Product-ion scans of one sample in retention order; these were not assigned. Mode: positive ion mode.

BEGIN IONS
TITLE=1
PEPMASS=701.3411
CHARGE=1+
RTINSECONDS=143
397.154 3
414.156 11
496.162 11
638.272 6
656.283 100
657.286 24
END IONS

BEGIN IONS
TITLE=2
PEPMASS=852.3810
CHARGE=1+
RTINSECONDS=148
183.092 5
411.169 6
414.156 8
496.162 11
652.288 6
670.299 100
671.301 21
END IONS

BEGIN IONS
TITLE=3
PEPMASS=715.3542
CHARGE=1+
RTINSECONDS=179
411.169 5
414.156 8
428.172 4
496.161 11
652.288 6
670.298 100
671.301 24
END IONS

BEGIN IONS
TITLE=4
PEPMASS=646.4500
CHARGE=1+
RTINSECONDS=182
128.107 4
175.144 6
185.128 7
201.123 19
213.123 6
227.139 100
228.143 6
345.250 3
375.260 32
376.264 4
385.245 7
427.255 11
END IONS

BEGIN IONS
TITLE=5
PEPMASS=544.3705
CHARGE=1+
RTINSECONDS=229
100.039 3
156.102 100
157.105 5
189.160 13
201.123 31
271.165 6
389.276 20
END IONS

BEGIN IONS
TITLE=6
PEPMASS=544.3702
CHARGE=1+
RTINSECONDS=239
170.118 100
171.121 6
175.144 12
201.123 33
257.150 6
283.129 3
375.260 19
END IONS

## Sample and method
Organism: Mucilaginibacter sp. YR332
Instrument: Q Exactive
Method: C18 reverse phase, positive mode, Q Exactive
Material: culture supernatant
Extract: methanol-water (1:1)
Medium: R2A
Strain: Mucilaginibacter sp. YR332
Project: Populus trees 153 microbial isolates
Keywords: Populus tree, Plant-microbiome
Repository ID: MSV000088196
